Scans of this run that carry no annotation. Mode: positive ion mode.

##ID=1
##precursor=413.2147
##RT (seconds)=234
MZ, relative abundance
177.0546, 45
181.0147, 65
237.0760, 65
238.0792, 31
255.0844, 27
311.1476, 79
375.2195, 29
377.2001, 28
411.1883, 69
411.2280, 100

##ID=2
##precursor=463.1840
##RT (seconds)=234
MZ, relative abundance
86.0962, 11
149.1062, 5
166.0896, 6
246.1319, 6
295.1209, 6
444.2142, 5
460.1811, 7
461.1602, 6
461.2798, 9
463.1871, 100

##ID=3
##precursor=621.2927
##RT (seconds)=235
MZ, relative abundance
140.0700, 44
148.0758, 32
287.1382, 36
311.1372, 32
338.1249, 57
339.1343, 91
577.2969, 45
603.2853, 53
604.2936, 35
621.2957, 100

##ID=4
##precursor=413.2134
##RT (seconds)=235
MZ, relative abundance
147.0425, 30
181.0173, 47
221.0805, 41
237.0773, 57
311.1483, 96
377.1983, 30
382.1935, 30
411.1951, 41
411.2368, 100
411.2771, 44

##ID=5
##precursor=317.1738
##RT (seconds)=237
MZ, relative abundance
83.0836, 34
145.1036, 42
149.0569, 41
156.0852, 34
274.0513, 98
275.0515, 56
281.1559, 37
298.1470, 43
302.0439, 94
317.1756, 100

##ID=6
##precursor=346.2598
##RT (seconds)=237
MZ, relative abundance
135.1149, 12
232.1569, 13
257.1294, 15
273.1409, 14
303.1323, 12
319.1516, 14
320.1529, 16
328.0910, 14
344.6599, 12
346.2563, 100

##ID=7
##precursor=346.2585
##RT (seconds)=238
MZ, relative abundance
156.1209, 15
163.0761, 18
196.1341, 15
223.1182, 14
257.1306, 24
275.1956, 15
298.1851, 17
303.1297, 29
321.1873, 14
346.2614, 100

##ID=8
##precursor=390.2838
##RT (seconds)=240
MZ, relative abundance
104.0696, 47
123.1136, 10
149.0225, 10
204.1562, 27
276.1817, 13
304.1238, 10
353.2507, 26
371.2547, 26
388.1964, 21
390.2820, 100

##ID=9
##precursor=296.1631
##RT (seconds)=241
MZ, relative abundance
83.0848, 36
124.0743, 52
125.0806, 26
126.0878, 30
137.0603, 18
211.1212, 13
239.1561, 17
269.1220, 22
285.1606, 47
296.1623, 100

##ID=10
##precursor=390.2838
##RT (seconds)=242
MZ, relative abundance
104.0705, 39
133.1021, 26
167.0378, 21
204.1581, 17
209.1313, 18
287.2038, 20
354.2456, 17
371.2553, 35
388.1909, 21
390.2806, 100

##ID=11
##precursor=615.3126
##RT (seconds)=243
MZ, relative abundance
321.1572, 10
325.1524, 9
365.1484, 42
366.1533, 26
367.1595, 8
490.2283, 22
491.2292, 10
492.2471, 16
613.2953, 57
615.3145, 100

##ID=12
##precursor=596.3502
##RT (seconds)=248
MZ, relative abundance
285.1588, 7
343.1651, 39
344.1726, 86
345.1770, 34
468.2499, 11
469.2554, 14
470.2639, 15
593.3310, 100
594.3350, 43
596.3510, 11

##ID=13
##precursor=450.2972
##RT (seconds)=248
MZ, relative abundance
144.0793, 6
156.0754, 16
267.1682, 6
315.6643, 6
404.2856, 12
414.3039, 6
414.6841, 7
447.1709, 6
448.2809, 16
450.2925, 100

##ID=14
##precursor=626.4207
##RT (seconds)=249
MZ, relative abundance
199.1794, 12
227.1854, 8
311.2094, 11
329.0625, 13
331.0770, 9
421.1814, 13
619.3307, 10
623.3054, 20
624.2581, 19
626.4229, 100

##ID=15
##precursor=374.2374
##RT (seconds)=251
MZ, relative abundance
95.0852, 36
107.0875, 19
109.1012, 31
125.0971, 18
145.1016, 18
260.1849, 25
354.2450, 25
372.1819, 23
372.2695, 40
374.2360, 100

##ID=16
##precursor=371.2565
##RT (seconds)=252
MZ, relative abundance
116.0748, 26
121.1006, 32
147.1160, 32
237.1672, 39
351.1792, 25
353.2464, 53
363.7122, 25
369.1678, 44
369.2345, 28
371.2526, 100

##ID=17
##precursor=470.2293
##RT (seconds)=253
MZ, relative abundance
86.0983, 6
160.0990, 6
247.1776, 6
267.1120, 6
287.2053, 7
318.1605, 6
345.1435, 100
346.1455, 8
387.2473, 11
470.2269, 49

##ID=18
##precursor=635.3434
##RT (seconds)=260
MZ, relative abundance
387.1928, 100
464.2177, 18
465.2287, 27
466.2331, 27
510.2603, 19
513.2772, 15
589.2988, 39
591.3152, 16
632.3157, 15
635.3465, 50

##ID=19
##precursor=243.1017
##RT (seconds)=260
MZ, relative abundance
107.0496, 36
123.0429, 93
124.0474, 7
132.0941, 7
133.0634, 50
134.0675, 11
143.0574, 6
145.0522, 5
149.0649, 7
243.0996, 100

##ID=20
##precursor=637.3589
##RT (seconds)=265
MZ, relative abundance
299.1373, 24
358.1550, 23
387.1917, 100
465.2214, 23
466.2349, 36
589.3023, 25
591.3147, 40
592.3153, 21
635.3452, 47
637.3585, 33

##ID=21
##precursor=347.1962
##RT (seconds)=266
MZ, relative abundance
197.1186, 10
214.1184, 9
241.1334, 10
245.1287, 25
257.1623, 28
301.1498, 9
314.1608, 13
323.1755, 17
327.2306, 17
347.1933, 100

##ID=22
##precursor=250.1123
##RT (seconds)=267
MZ, relative abundance
110.0697, 10
161.0970, 17
182.0484, 100
194.0532, 17
210.1472, 10
223.1171, 12
230.2623, 12
232.1372, 20
233.1579, 19
240.1351, 17

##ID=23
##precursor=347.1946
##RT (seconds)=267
MZ, relative abundance
119.0862, 14
144.0948, 16
241.1342, 17
245.1266, 20
255.1469, 17
257.1654, 22
301.1535, 37
302.1615, 18
327.2332, 27
347.1974, 100

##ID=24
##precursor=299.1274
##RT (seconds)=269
MZ, relative abundance
107.0504, 81
108.0526, 28
133.0648, 97
145.0637, 29
146.0731, 27
258.0560, 38
281.1136, 69
283.1647, 24
286.0462, 35
299.1256, 100

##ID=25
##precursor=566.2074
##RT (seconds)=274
MZ, relative abundance
409.2075, 13
427.2162, 46
445.2249, 88
446.2220, 14
525.1826, 26
526.1785, 20
543.1990, 100
544.1925, 28
563.3093, 15
563.3484, 22

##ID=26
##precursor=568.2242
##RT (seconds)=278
MZ, relative abundance
393.2082, 18
411.2223, 39
412.2269, 13
429.2313, 37
447.2407, 22
465.2534, 11
527.1957, 58
528.1991, 12
545.2088, 100
546.2098, 20

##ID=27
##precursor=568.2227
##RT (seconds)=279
MZ, relative abundance
393.2097, 22
411.2196, 48
412.2237, 11
429.2337, 27
447.2413, 23
448.2427, 9
527.1990, 69
528.1995, 10
545.2084, 100
546.2114, 25

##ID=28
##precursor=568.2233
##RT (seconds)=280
MZ, relative abundance
393.2077, 30
411.2205, 67
412.2207, 18
429.2308, 45
447.2391, 23
465.2509, 16
527.1992, 76
528.1989, 21
545.2065, 100
546.2122, 29

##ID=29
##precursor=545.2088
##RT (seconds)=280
MZ, relative abundance
355.2641, 28
356.2652, 21
373.2736, 25
393.2062, 17
411.2197, 33
429.2307, 64
447.2565, 17
527.1968, 67
528.1843, 18
545.2103, 100

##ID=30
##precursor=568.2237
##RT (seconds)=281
MZ, relative abundance
393.2072, 22
411.2170, 29
412.2222, 16
429.2299, 30
447.2435, 22
465.2539, 9
527.1970, 50
528.2006, 12
545.2092, 100
546.2144, 19

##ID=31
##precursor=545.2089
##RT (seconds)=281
MZ, relative abundance
355.2656, 16
393.2166, 17
409.1855, 14
411.2200, 50
412.2194, 19
429.2308, 28
447.2444, 15
527.1953, 61
528.2074, 18
545.2058, 100

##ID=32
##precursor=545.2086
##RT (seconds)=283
MZ, relative abundance
355.2687, 11
393.2143, 27
411.2184, 31
427.1968, 15
429.2319, 27
429.3011, 17
447.2441, 14
527.1960, 77
543.1713, 30
545.2065, 100

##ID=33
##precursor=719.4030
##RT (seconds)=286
MZ, relative abundance
167.1411, 4
185.1547, 4
231.1547, 5
355.2616, 57
356.2645, 16
373.2740, 100
374.2750, 21
391.2820, 18
392.2881, 7
621.4327, 8

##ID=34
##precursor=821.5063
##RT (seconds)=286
MZ, relative abundance
243.2118, 5
261.2216, 10
279.2316, 44
280.2361, 8
295.2295, 6
297.2415, 34
298.2428, 11
333.2629, 100
334.2663, 12
355.2680, 13

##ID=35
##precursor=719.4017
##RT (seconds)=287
MZ, relative abundance
185.1565, 8
231.1565, 8
355.2626, 81
356.2615, 19
357.2662, 7
373.2723, 100
374.2762, 21
391.2835, 18
621.4377, 9
717.4037, 6

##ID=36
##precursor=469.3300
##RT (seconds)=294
MZ, relative abundance
145.0996, 18
199.1439, 18
213.1681, 18
217.1575, 18
231.1768, 33
451.2847, 21
451.3307, 24
467.2198, 27
467.2636, 20
469.3297, 100

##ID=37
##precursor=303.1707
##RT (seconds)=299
MZ, relative abundance
215.1186, 25
224.1246, 12
230.1379, 15
233.1298, 20
243.1477, 63
244.1464, 12
251.1370, 10
260.1464, 12
283.1638, 9
303.1728, 100

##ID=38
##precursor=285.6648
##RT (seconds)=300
MZ, relative abundance
206.1174, 15
215.1178, 32
224.1253, 100
233.1299, 51
242.1346, 56
251.1399, 63
260.1435, 57
272.1549, 48
274.1565, 26
283.1631, 16

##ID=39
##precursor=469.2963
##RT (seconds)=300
MZ, relative abundance
355.2625, 60
410.2586, 47
419.2635, 67
428.2687, 45
429.2304, 59
446.2793, 70
446.7798, 35
447.2419, 88
457.7860, 100
465.2537, 75

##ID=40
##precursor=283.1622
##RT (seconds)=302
MZ, relative abundance
95.0854, 21
196.0949, 38
206.1117, 35
215.1191, 81
224.1254, 100
233.1290, 21
251.1380, 61
260.1368, 21
272.1545, 24
283.1627, 30

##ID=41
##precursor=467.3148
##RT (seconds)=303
MZ, relative abundance
215.1829, 35
355.2600, 52
410.2578, 46
419.7639, 40
429.2312, 73
446.2839, 43
447.2415, 82
448.2455, 35
465.2525, 100
467.3123, 89

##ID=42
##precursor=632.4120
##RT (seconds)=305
MZ, relative abundance
301.1556, 30
355.2627, 84
373.2717, 24
428.2343, 19
429.2421, 37
447.2387, 36
448.2448, 23
465.2542, 69
629.2661, 30
632.4123, 100

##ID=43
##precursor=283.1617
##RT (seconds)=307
MZ, relative abundance
81.0672, 23
215.1176, 47
224.1252, 100
233.1274, 95
239.1277, 34
242.1365, 70
251.1432, 68
254.1396, 24
260.1501, 65
283.1600, 28

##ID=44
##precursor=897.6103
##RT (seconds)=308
MZ, relative abundance
173.1328, 16
191.1430, 13
355.2596, 42
356.2656, 13
373.2741, 49
425.3071, 28
453.2982, 17
471.3078, 15
489.3214, 100
490.3219, 23

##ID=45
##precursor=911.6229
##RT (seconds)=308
MZ, relative abundance
173.1313, 28
355.2634, 65
373.2684, 32
467.3127, 55
485.3300, 74
486.3290, 32
500.3053, 28
501.3137, 26
503.3384, 100
511.3065, 33

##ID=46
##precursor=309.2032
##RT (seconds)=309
MZ, relative abundance
89.0618, 6
122.0146, 5
179.0907, 6
197.0625, 6
213.1632, 6
226.1209, 8
244.0877, 6
293.2181, 9
302.1610, 10
309.2043, 100

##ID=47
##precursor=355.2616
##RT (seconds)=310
MZ, relative abundance
101.0548, 9
159.1197, 33
161.1316, 10
171.1192, 10
213.1657, 10
254.1995, 11
271.1709, 14
337.2550, 24
353.2433, 24
355.2602, 100

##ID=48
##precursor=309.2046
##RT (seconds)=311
MZ, relative abundance
121.1024, 10
141.0209, 9
189.1646, 12
217.1172, 9
263.2326, 9
266.1544, 12
284.1620, 11
291.2015, 11
307.1889, 9
309.2018, 100

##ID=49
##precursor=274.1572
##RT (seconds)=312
MZ, relative abundance
116.0657, 18
144.0626, 16
192.1073, 17
221.0659, 17
224.1248, 100
233.1277, 64
254.0982, 17
263.1559, 40
265.1672, 25
272.1579, 36

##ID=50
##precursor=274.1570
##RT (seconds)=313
MZ, relative abundance
149.8923, 37
196.1008, 38
224.1233, 100
225.1257, 32
233.1281, 77
234.1352, 27
245.1445, 32
263.1505, 60
264.1294, 44
272.1566, 28

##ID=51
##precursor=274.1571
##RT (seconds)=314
MZ, relative abundance
215.1215, 52
223.1029, 37
224.1218, 55
233.1276, 31
242.1352, 44
254.1404, 87
255.1545, 27
260.1440, 50
263.1468, 100
272.1615, 84

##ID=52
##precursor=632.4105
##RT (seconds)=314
MZ, relative abundance
355.2623, 14
356.2663, 7
373.2753, 5
429.2295, 11
430.2379, 5
446.2799, 5
447.2430, 17
465.2479, 6
605.3820, 7
632.4146, 100

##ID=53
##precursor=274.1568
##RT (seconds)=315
MZ, relative abundance
82.9281, 36
224.1289, 100
227.1602, 27
233.1343, 51
260.1471, 48
262.1364, 25
262.8447, 29
262.8690, 45
263.1498, 69
272.1543, 56

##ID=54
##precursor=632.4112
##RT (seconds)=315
MZ, relative abundance
150.1062, 8
163.1472, 7
355.2647, 8
373.2697, 6
429.2299, 18
447.2378, 15
448.2464, 10
465.2489, 10
605.3932, 9
632.4121, 100

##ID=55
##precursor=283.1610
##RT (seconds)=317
MZ, relative abundance
156.0597, 23
172.0799, 26
215.1201, 37
224.1246, 100
233.1326, 65
242.1389, 28
251.1434, 34
260.1424, 25
263.1511, 30
274.1540, 59

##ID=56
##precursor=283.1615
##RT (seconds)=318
MZ, relative abundance
175.0299, 17
175.0893, 17
191.0832, 15
215.1207, 21
224.1256, 100
233.1297, 62
235.1153, 12
254.1465, 14
272.1550, 40
274.1546, 26

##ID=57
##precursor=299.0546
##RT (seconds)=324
MZ, relative abundance
82.0730, 59
95.0869, 73
97.1007, 100
109.1013, 56
136.1145, 58
165.1264, 62
181.0143, 53
223.0392, 57
258.1465, 62
280.2397, 64

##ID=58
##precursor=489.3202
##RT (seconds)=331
MZ, relative abundance
147.1181, 49
159.1168, 35
185.1342, 34
187.1507, 46
408.2978, 27
423.2892, 36
451.2827, 46
471.3040, 34
487.3471, 34
489.3253, 100

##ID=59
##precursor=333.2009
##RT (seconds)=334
MZ, relative abundance
240.1409, 36
266.1549, 41
271.1495, 54
280.1476, 100
289.1571, 51
300.6801, 35
309.6705, 37
310.6763, 35
322.1869, 34
331.1840, 35

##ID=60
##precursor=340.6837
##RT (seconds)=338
MZ, relative abundance
240.2374, 15
248.1452, 30
257.1496, 14
270.1409, 29
278.1541, 17
297.1584, 12
305.1549, 26
316.6596, 100
317.1666, 19
328.1683, 28

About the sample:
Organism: Mus musculus
Instrument: maXis
Preparation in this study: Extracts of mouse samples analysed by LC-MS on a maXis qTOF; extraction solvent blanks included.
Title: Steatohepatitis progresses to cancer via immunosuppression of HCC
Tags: HCC, NAFLD, NASH
